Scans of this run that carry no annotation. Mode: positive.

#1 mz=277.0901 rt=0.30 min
84.0816 | 23
97.0293 | 15
100.0765 | 14
101.0606 | 22
112.0764 | 31
130.0868 | 25
136.0768 | 8
142.0870 | 31
144.0663 | 5
150.0927 | 6
164.0704 | 5
178.0876 | 9
196.0973 | 27
208.0974 | 14
226.1078 | 13
244.1186 | 39
262.1288 | 100
277.0912 | 7

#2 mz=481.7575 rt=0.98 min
70.0660 | 24
115.0891 | 15
126.0577 | 15
127.0870 | 75
129.1041 | 31
138.0547 | 13
147.0768 | 15
155.0814 | 100
171.0763 | 14
186.1257 | 17
212.1314 | 16
216.1253 | 30
226.1202 | 37
244.1309 | 45
283.1422 | 26
340.1645 | 13
404.7194 | 21
468.2559 | 36

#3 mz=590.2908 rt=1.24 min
70.0660 | 25
127.0870 | 100
129.1027 | 20
147.0764 | 18
155.0824 | 62
156.0852 | 17
226.1192 | 43
227.1139 | 17
240.1053 | 13
244.1303 | 70
245.1338 | 15
269.1643 | 17
283.1407 | 14
354.1804 | 19
372.2249 | 14
543.2922 | 21
561.7798 | 17
590.2836 | 15

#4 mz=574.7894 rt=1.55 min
70.0654 | 10
126.0534 | 7
127.0871 | 72
129.1034 | 12
155.0818 | 100
156.0844 | 10
226.1203 | 21
244.1304 | 40
252.1337 | 6
323.1694 | 8
372.2247 | 10
412.1812 | 12
449.2246 | 8
497.7481 | 25
498.2556 | 13
528.7309 | 9
543.2866 | 8
574.7878 | 10

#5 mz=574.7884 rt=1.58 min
70.0663 | 14
127.0872 | 78
129.1032 | 17
147.0764 | 8
155.0824 | 100
195.1115 | 9
198.1261 | 8
226.1198 | 30
244.1292 | 45
252.1306 | 11
283.1442 | 9
355.1642 | 15
372.2246 | 8
452.2173 | 8
497.7490 | 29
498.2516 | 18
509.2281 | 9
526.2219 | 10

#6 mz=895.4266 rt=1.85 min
127.0880 | 4
155.0818 | 10
244.1310 | 12
331.1651 | 3
380.1932 | 5
454.2448 | 4
541.2694 | 3
548.2488 | 4
565.2704 | 10
566.2758 | 4
634.2966 | 6
635.2905 | 7
636.2849 | 4
652.3040 | 24
653.3060 | 5
741.3553 | 8
742.3591 | 4
895.4272 | 100

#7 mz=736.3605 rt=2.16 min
110.0716 | 29
197.1037 | 20
214.1312 | 14
257.1246 | 17
258.1095 | 12
275.1353 | 8
412.1935 | 7
496.2630 | 8
585.2994 | 12
585.8013 | 10
599.2961 | 11
599.8005 | 9
607.8092 | 11
663.3268 | 16
663.8256 | 14
727.8507 | 13
728.3476 | 11
736.3594 | 100

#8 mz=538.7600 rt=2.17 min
70.0663 | 9
110.0720 | 5
126.0541 | 6
127.0870 | 25
130.0501 | 11
147.0766 | 47
155.0822 | 46
156.0859 | 6
167.1189 | 6
205.1004 | 6
226.1172 | 8
227.1056 | 9
235.1073 | 6
243.1104 | 7
244.1294 | 100
245.1322 | 10
252.1350 | 10
323.1733 | 8

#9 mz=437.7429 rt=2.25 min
70.0659 | 26
98.0609 | 11
126.0558 | 17
127.0872 | 100
128.0894 | 8
129.1028 | 40
147.0770 | 17
155.0821 | 89
156.0844 | 7
186.1242 | 37
195.1137 | 14
244.1297 | 70
245.1327 | 9
252.1347 | 13
283.1770 | 61
284.1800 | 9
380.2291 | 60
381.2325 | 16

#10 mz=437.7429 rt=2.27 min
70.0660 | 32
98.0606 | 12
126.0555 | 21
127.0872 | 100
128.0903 | 8
129.1027 | 45
147.0771 | 20
155.0820 | 81
167.1183 | 9
186.1240 | 35
195.1133 | 13
244.1297 | 69
245.1326 | 10
252.1344 | 11
283.1771 | 59
284.1801 | 10
380.2294 | 51
381.2323 | 13

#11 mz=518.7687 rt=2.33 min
70.0663 | 28
126.0558 | 17
127.0870 | 83
129.1024 | 20
147.0769 | 16
155.0819 | 100
186.1240 | 13
195.1143 | 14
205.0975 | 43
233.0933 | 17
235.1083 | 24
244.1306 | 71
244.1656 | 21
252.1348 | 16
253.1191 | 34
283.1766 | 31
380.2290 | 32
477.2801 | 17

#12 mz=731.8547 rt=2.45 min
115.0874 | 28
155.0813 | 19
198.1239 | 19
226.1191 | 66
227.1205 | 14
244.1300 | 100
245.1284 | 14
269.1259 | 15
283.1403 | 32
437.1772 | 22
454.2048 | 14
467.2253 | 15
582.3021 | 19
600.3118 | 14
646.3225 | 85
646.8234 | 61
647.3241 | 24
731.8514 | 37

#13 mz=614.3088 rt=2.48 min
70.0665 | 18
105.0665 | 45
110.0721 | 18
127.0873 | 39
129.1030 | 31
155.0822 | 43
181.0605 | 17
186.1243 | 17
216.0980 | 47
235.1193 | 18
245.1136 | 100
273.1208 | 27
283.1777 | 53
286.1402 | 19
456.2091 | 16
486.2449 | 17
527.2821 | 39
614.3126 | 35

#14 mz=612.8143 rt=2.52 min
70.0662 | 13
110.0716 | 10
127.0870 | 100
155.0817 | 80
156.0844 | 8
213.1233 | 36
226.1182 | 14
252.1339 | 11
254.1625 | 16
269.1600 | 9
380.1900 | 10
466.2769 | 41
467.2794 | 12
535.7773 | 14
536.2767 | 8
584.3026 | 14
584.8035 | 9
612.8141 | 70

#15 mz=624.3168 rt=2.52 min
70.0659 | 10
127.0869 | 6
129.1026 | 19
147.0772 | 8
155.0823 | 9
157.0974 | 46
158.0997 | 4
185.0924 | 18
186.1244 | 7
226.1189 | 13
244.1295 | 33
245.1324 | 5
283.1415 | 8
283.1767 | 12
380.2260 | 6
540.0049 | 10
622.0269 | 100
624.3087 | 7

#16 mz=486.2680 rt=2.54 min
70.0659 | 25
98.0606 | 16
126.0554 | 29
127.0869 | 96
129.1024 | 28
147.0767 | 11
155.0816 | 100
156.0845 | 10
167.1181 | 12
186.1240 | 22
195.1130 | 22
244.1293 | 52
252.1340 | 18
283.1765 | 49
312.1785 | 10
380.2288 | 59
381.2321 | 14
477.2808 | 15

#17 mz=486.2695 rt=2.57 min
70.0661 | 31
98.0607 | 17
126.0556 | 31
127.0872 | 99
129.1031 | 37
147.0771 | 12
155.0821 | 100
156.0850 | 9
167.1185 | 13
186.1243 | 26
195.1136 | 23
244.1303 | 54
252.1347 | 18
283.1771 | 53
312.1795 | 10
380.2298 | 62
381.2335 | 15
477.2819 | 15

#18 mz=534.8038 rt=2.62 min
70.0671 | 21
98.0623 | 15
126.0574 | 29
127.0892 | 76
129.1047 | 17
155.0845 | 100
167.1211 | 12
186.1273 | 12
195.1166 | 25
244.1338 | 39
252.1393 | 22
283.1817 | 32
360.7113 | 11
380.2360 | 49
381.2390 | 12
409.2383 | 10
477.2900 | 17
526.3062 | 15

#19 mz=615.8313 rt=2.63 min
70.0668 | 48
126.0577 | 29
127.0893 | 97
129.1048 | 41
147.0782 | 18
155.0843 | 100
171.0803 | 20
195.1170 | 29
226.1225 | 32
235.1134 | 18
244.1333 | 79
252.1386 | 29
253.1236 | 17
283.1452 | 17
283.1808 | 29
284.1662 | 15
373.2127 | 21
380.2337 | 33

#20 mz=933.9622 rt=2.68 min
70.0664 | 3
127.0874 | 23
147.0771 | 6
155.0822 | 34
244.1300 | 42
245.1335 | 5
252.1354 | 8
331.1623 | 13
747.3869 | 4
812.4011 | 7
812.9042 | 5
813.4065 | 3
856.9260 | 12
857.4275 | 10
857.9274 | 6
925.4536 | 4
925.9504 | 4
933.9623 | 100

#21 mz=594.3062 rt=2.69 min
70.0663 | 26
105.0664 | 28
126.0556 | 43
127.0871 | 58
129.1027 | 31
155.0820 | 87
195.1133 | 37
216.0981 | 60
245.1140 | 100
252.1353 | 28
273.1195 | 41
283.1772 | 57
380.2301 | 82
409.7243 | 32
458.2498 | 39
458.7524 | 25
477.2824 | 43
527.2823 | 24

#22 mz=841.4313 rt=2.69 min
110.0713 | 9
147.0768 | 16
155.0832 | 14
244.1295 | 87
245.1332 | 9
283.1771 | 14
380.2307 | 31
477.2825 | 15
623.3528 | 12
663.3289 | 10
720.4020 | 10
755.8674 | 21
756.3694 | 17
756.8708 | 9
804.3967 | 10
817.4556 | 11
838.4103 | 11
841.4310 | 100

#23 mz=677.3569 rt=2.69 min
70.0660 | 21
126.0552 | 20
127.0871 | 70
129.1034 | 27
147.0766 | 14
155.0820 | 100
157.0974 | 21
167.1180 | 10
186.1246 | 11
195.1133 | 19
226.1198 | 24
244.1297 | 58
252.1348 | 25
283.1413 | 12
283.1771 | 19
349.1882 | 10
380.2277 | 26
477.2790 | 12

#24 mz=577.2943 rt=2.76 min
70.0643 | 15
126.0522 | 16
127.0839 | 73
155.0781 | 100
156.0813 | 9
167.1143 | 9
195.1083 | 14
213.1184 | 11
226.1133 | 8
252.1285 | 27
349.1788 | 11
354.6847 | 11
403.2094 | 25
403.7102 | 13
451.7339 | 15
452.2353 | 9
500.2588 | 27
500.7601 | 18

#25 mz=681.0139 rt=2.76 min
70.0644 | 17
98.0584 | 13
126.0524 | 27
127.0839 | 67
129.0995 | 16
155.0779 | 100
167.1145 | 15
195.1082 | 26
226.1132 | 13
244.1235 | 17
252.1279 | 29
283.1700 | 21
349.1786 | 15
380.2191 | 30
477.2688 | 10
629.3220 | 11
629.6547 | 19
629.9899 | 9

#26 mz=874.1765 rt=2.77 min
126.0527 | 17
155.0784 | 27
214.1252 | 21
226.1135 | 22
244.1233 | 20
380.2190 | 30
418.7114 | 17
477.2679 | 17
504.2317 | 21
608.2991 | 38
608.8002 | 20
663.3085 | 17
727.3352 | 18
755.8458 | 42
756.3475 | 37
756.8467 | 18
846.4266 | 18
874.1745 | 100

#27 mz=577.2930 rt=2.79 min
70.0640 | 14
126.0517 | 19
127.0837 | 69
129.0998 | 13
155.0779 | 100
156.0809 | 9
195.1075 | 16
213.1182 | 11
226.1123 | 11
252.1274 | 20
349.1783 | 11
354.6829 | 13
403.2081 | 23
403.7092 | 11
451.7333 | 14
452.2338 | 9
500.2574 | 24
500.7599 | 16

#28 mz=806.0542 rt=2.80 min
70.0642 | 26
126.0516 | 18
127.0833 | 39
129.0990 | 30
147.0714 | 20
155.0777 | 67
198.1180 | 19
226.1130 | 76
244.1229 | 100
245.1260 | 17
252.1271 | 19
283.1323 | 37
380.2193 | 37
477.2665 | 20
748.7015 | 33
749.0347 | 33
749.3666 | 29
806.0541 | 26

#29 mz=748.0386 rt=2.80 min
70.0639 | 33
98.0576 | 12
110.0695 | 13
126.0521 | 21
127.0836 | 71
129.0993 | 17
147.0724 | 13
155.0779 | 100
187.1027 | 39
195.1084 | 18
226.1125 | 26
244.1235 | 77
252.1286 | 19
283.1323 | 15
283.1692 | 12
341.1715 | 26
380.2181 | 17
504.2320 | 15

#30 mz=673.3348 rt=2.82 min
70.0649 | 41
115.0854 | 23
126.0533 | 29
127.0853 | 58
129.1010 | 35
155.0792 | 100
186.1210 | 33
195.1099 | 27
226.1153 | 88
244.1258 | 74
252.1303 | 34
297.1508 | 29
347.6910 | 47
349.1828 | 27
354.2083 | 35
380.2228 | 27
451.2588 | 63
597.3243 | 25

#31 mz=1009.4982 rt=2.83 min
127.0850 | 25
155.0795 | 47
195.1096 | 5
226.1158 | 7
244.1257 | 33
252.1315 | 18
349.1823 | 11
380.2231 | 7
429.2377 | 5
451.2590 | 24
452.2638 | 7
694.3773 | 25
695.3802 | 10
931.9615 | 13
932.4644 | 14
932.9641 | 9
990.5161 | 9
1009.4975 | 100

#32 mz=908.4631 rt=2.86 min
147.0764 | 11
155.0811 | 13
157.0968 | 22
185.0920 | 16
226.1182 | 16
244.1285 | 100
245.1306 | 10
283.1397 | 13
283.1760 | 14
331.1596 | 14
380.2278 | 25
457.7559 | 11
477.2781 | 10
598.8210 | 16
623.3477 | 10
720.3983 | 16
817.4498 | 11
908.4610 | 22

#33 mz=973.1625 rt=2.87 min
70.0661 | 10
126.0553 | 15
127.0863 | 52
147.0767 | 10
155.0812 | 100
195.1122 | 16
226.1182 | 10
244.1287 | 67
245.1322 | 10
252.1338 | 43
331.1602 | 15
349.1850 | 18
380.2283 | 14
921.4684 | 18
921.8056 | 21
922.1402 | 18
922.4717 | 9
973.1608 | 51

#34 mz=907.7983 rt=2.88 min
70.0662 | 12
126.0554 | 11
127.0870 | 12
147.0766 | 14
155.0817 | 19
157.0971 | 21
185.0916 | 15
226.1178 | 18
244.1290 | 100
245.1313 | 13
283.1397 | 15
283.1762 | 13
331.1607 | 16
380.2280 | 27
457.7555 | 10
598.8201 | 13
720.4011 | 10
907.7969 | 38

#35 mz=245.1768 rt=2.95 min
84.0422 | 11
86.0939 | 100
87.0976 | 8
132.0962 | 18
170.0493 | 4

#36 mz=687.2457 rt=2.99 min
86.0911 | 6
133.0513 | 17
136.0659 | 100
137.0689 | 9
226.1020 | 8
231.0450 | 9
248.0695 | 28
249.1414 | 90
250.1439 | 15
251.0838 | 19
277.1341 | 55
278.1375 | 12
279.0764 | 30
411.1205 | 30
412.1219 | 7
440.1833 | 8
555.2017 | 8
687.2454 | 10

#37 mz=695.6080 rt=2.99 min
70.0609 | 41
115.0782 | 28
127.0777 | 22
129.0928 | 19
141.0921 | 22
155.0701 | 29
157.0860 | 42
169.0853 | 20
185.0781 | 21
195.0984 | 19
198.1096 | 27
226.1021 | 100
244.1125 | 23
283.1195 | 27
297.1328 | 19
337.1253 | 19
341.1568 | 28
354.1505 | 28

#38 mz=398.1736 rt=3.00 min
70.0613 | 12
84.0753 | 29
86.0910 | 13
102.0483 | 13
120.0718 | 40
126.0462 | 31
129.0929 | 100
154.0385 | 11
171.0627 | 15
184.0956 | 13
189.0727 | 20
200.1257 | 17
209.0760 | 19
217.1179 | 31
226.1018 | 29
245.1082 | 23
262.0990 | 14
359.1444 | 18

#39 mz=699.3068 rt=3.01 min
70.0606 | 39
115.0782 | 29
127.0777 | 23
141.0921 | 24
155.0702 | 25
157.0858 | 37
169.0851 | 24
195.0989 | 18
198.1094 | 21
226.1019 | 100
243.1275 | 19
244.1121 | 20
283.1192 | 25
337.1249 | 18
341.1579 | 23
354.1499 | 32
590.0207 | 17
636.2949 | 17

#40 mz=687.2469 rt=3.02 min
70.0606 | 70
115.0783 | 33
127.0777 | 37
129.0931 | 29
136.0658 | 30
141.0924 | 27
155.0702 | 46
157.0854 | 46
169.0840 | 24
185.0790 | 27
195.0977 | 23
198.1097 | 27
226.1018 | 100
243.1271 | 23
249.1413 | 24
283.1196 | 37
317.1212 | 29
354.1518 | 30

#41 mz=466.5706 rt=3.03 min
84.0782 | 16
86.0575 | 30
86.0939 | 86
110.0676 | 23
112.0843 | 22
115.0828 | 15
120.0765 | 39
129.0976 | 26
136.0709 | 33
143.0764 | 26
143.1118 | 48
155.0766 | 16
171.0698 | 28
171.1061 | 28
189.0805 | 100
201.1175 | 33
226.1116 | 19
227.1012 | 15

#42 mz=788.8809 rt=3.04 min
70.0632 | 37
115.0827 | 22
126.0507 | 16
127.0821 | 45
129.0978 | 29
155.0765 | 71
171.0700 | 22
195.1077 | 21
198.1182 | 19
226.1106 | 100
244.1196 | 19
252.1261 | 21
297.1449 | 34
337.1366 | 18
349.1744 | 19
354.1642 | 27
451.2501 | 32
610.6444 | 21

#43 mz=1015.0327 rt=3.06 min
70.0659 | 6
127.0867 | 19
155.0821 | 44
226.1184 | 10
244.1290 | 19
252.1341 | 21
349.1858 | 9
354.1762 | 6
451.2628 | 10
548.3176 | 25
549.3224 | 7
674.3215 | 6
791.4359 | 22
792.4396 | 10
937.4944 | 14
937.9940 | 14
938.4939 | 7
1015.0320 | 100

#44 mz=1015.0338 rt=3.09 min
127.0868 | 14
155.0818 | 39
226.1184 | 4
244.1294 | 24
252.1339 | 15
349.1858 | 9
365.1467 | 4
451.2648 | 9
548.3184 | 22
549.3193 | 7
674.3240 | 5
694.3819 | 7
791.4358 | 24
792.4395 | 8
937.4918 | 17
937.9933 | 14
938.4958 | 9
1015.0320 | 100

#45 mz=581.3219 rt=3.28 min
70.0657 | 13
195.1128 | 8
197.1037 | 10
213.1378 | 10
214.1292 | 13
247.1658 | 12
261.1628 | 34
279.1333 | 100
280.1371 | 16
295.6921 | 8
299.2183 | 10
309.6892 | 36
310.1899 | 15
327.2132 | 32
358.2140 | 14
358.7162 | 8
424.2673 | 6
529.3118 | 8

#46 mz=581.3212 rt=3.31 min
70.0654 | 16
120.0804 | 7
195.1126 | 7
197.1033 | 8
213.1380 | 8
214.1295 | 16
247.1649 | 11
261.1630 | 35
279.1334 | 100
280.1360 | 16
295.6908 | 7
299.2183 | 7
309.6892 | 32
310.1893 | 15
327.2128 | 34
358.2147 | 16
424.2658 | 8
544.2754 | 8

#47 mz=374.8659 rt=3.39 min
70.0656 | 12
103.0543 | 9
110.0714 | 20
120.0808 | 100
121.0851 | 6
129.1030 | 5
130.0501 | 10
147.0771 | 6
185.1031 | 15
194.1298 | 5
195.1134 | 7
212.1397 | 6
217.1332 | 17
235.1196 | 7
237.1329 | 6
254.1614 | 15
282.1573 | 7
284.1350 | 10

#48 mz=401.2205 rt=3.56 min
70.0679 | 5
84.0812 | 20
110.0716 | 69
111.0749 | 9
120.0814 | 100
121.0846 | 12
129.1023 | 28
138.0646 | 10
150.1034 | 5
184.1078 | 6
186.1295 | 8
191.0816 | 12
207.1250 | 7
217.1337 | 12
223.1045 | 8
266.1599 | 6
277.1372 | 6
363.1971 | 8

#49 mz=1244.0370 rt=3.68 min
226.1193 | 30
283.1399 | 14
381.1764 | 10
398.2023 | 100
399.2044 | 23
453.2054 | 8
512.2460 | 7
525.2388 | 7
569.2649 | 15
582.2487 | 13
640.3036 | 35
641.3026 | 9
697.2763 | 14
753.3849 | 10
796.3433 | 10
1050.5519 | 16
1051.5559 | 9
1137.5845 | 8

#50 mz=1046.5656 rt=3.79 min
120.0809 | 4
341.1833 | 6
415.2347 | 7
438.2348 | 22
439.2374 | 5
512.2854 | 10
535.2867 | 51
536.2897 | 15
609.3388 | 10
632.3401 | 37
633.3437 | 16
729.3912 | 100
730.3940 | 38
731.3975 | 10
876.4606 | 13
877.4655 | 6
931.5069 | 6
1046.5631 | 84

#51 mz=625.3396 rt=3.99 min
70.0663 | 5
116.0705 | 4
120.0809 | 10
126.0567 | 4
195.1120 | 5
226.1193 | 5
233.1313 | 5
323.1700 | 3
338.2003 | 10
386.7258 | 6
438.2326 | 5
475.9911 | 3
477.9880 | 8
535.2858 | 4
540.0047 | 14
558.0141 | 4
622.0264 | 100
623.0312 | 26

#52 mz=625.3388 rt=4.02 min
70.0663 | 3
116.0699 | 4
120.0810 | 7
129.1024 | 2
136.0756 | 3
195.1129 | 3
338.1981 | 3
386.7250 | 2
387.2268 | 2
393.9703 | 4
455.9860 | 3
475.9906 | 4
477.9876 | 5
540.0049 | 15
541.0085 | 3
558.0170 | 5
622.0272 | 100
623.0292 | 26

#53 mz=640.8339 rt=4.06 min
70.0658 | 9
120.0810 | 7
136.0751 | 6
188.1073 | 4
212.1391 | 6
226.1186 | 8
233.1282 | 8
252.1345 | 5
261.1224 | 5
263.1386 | 74
264.1407 | 15
323.1709 | 17
333.0620 | 100
334.0650 | 10
462.2688 | 7
505.3111 | 7
533.3025 | 12
585.2999 | 9

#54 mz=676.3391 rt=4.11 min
70.0657 | 12
104.0537 | 9
120.0800 | 15
129.1021 | 15
136.0761 | 10
166.0865 | 10
181.0970 | 10
197.1273 | 8
201.1061 | 10
217.1334 | 18
226.1551 | 22
229.0986 | 9
245.1283 | 14
263.1390 | 100
264.1427 | 14
326.1690 | 12
376.1688 | 17
389.2196 | 8

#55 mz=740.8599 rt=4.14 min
70.0658 | 10
166.0861 | 11
167.0821 | 7
185.0921 | 14
209.0919 | 7
217.1336 | 28
226.1549 | 22
233.0950 | 22
245.1286 | 14
261.0901 | 10
263.1386 | 100
264.1425 | 19
326.1724 | 7
389.2199 | 7
610.8166 | 7
611.3199 | 7
714.3790 | 15
715.3838 | 7

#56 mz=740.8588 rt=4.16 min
70.0659 | 14
120.0804 | 11
129.1023 | 8
166.0859 | 12
167.0809 | 8
185.0918 | 16
209.0923 | 6
217.1335 | 27
218.1355 | 6
226.1552 | 22
233.0953 | 19
245.1280 | 16
263.1387 | 100
264.1412 | 18
326.1706 | 10
376.1831 | 6
389.2154 | 8
714.3769 | 12

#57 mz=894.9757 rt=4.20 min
110.0718 | 24
120.0808 | 35
129.1035 | 23
136.0764 | 24
159.0908 | 15
226.1204 | 28
266.1243 | 19
323.1710 | 38
392.1939 | 21
395.2213 | 14
410.2018 | 21
426.7385 | 20
476.2583 | 30
477.2607 | 14
491.2644 | 34
640.3642 | 100
641.3708 | 43
891.4395 | 20

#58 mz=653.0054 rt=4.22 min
70.0654 | 24
120.0808 | 70
167.1178 | 23
181.1146 | 20
195.1119 | 66
226.1186 | 19
230.1138 | 34
279.1336 | 100
292.1645 | 30
323.1721 | 21
376.1864 | 96
377.1888 | 19
389.2164 | 61
394.2092 | 23
473.2369 | 66
474.2396 | 19
570.2883 | 44
575.2927 | 19

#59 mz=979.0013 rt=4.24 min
195.1116 | 18
279.1325 | 21
376.1862 | 76
377.1894 | 18
394.2076 | 17
473.2373 | 100
474.2398 | 24
548.2809 | 21
548.7846 | 13
570.2896 | 58
571.2937 | 20
596.8072 | 30
597.3104 | 21
667.3416 | 77
668.3462 | 25
861.4446 | 78
862.4471 | 38
863.4504 | 13

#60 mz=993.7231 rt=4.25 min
136.0761 | 93
166.0856 | 41
169.0974 | 41
183.1490 | 29
198.1235 | 31
226.1184 | 100
227.1022 | 28
233.1276 | 28
267.1329 | 86
355.1611 | 80
389.1817 | 86
517.2378 | 32
614.2922 | 42
680.8224 | 29
728.3535 | 29
989.9891 | 50
990.4922 | 56
990.9986 | 34

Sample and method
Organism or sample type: Homo sapiens
MS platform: maXis
Run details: time: time point 4; material: saliva; extract: methanol
Data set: SEED - Saliva Metabolomics
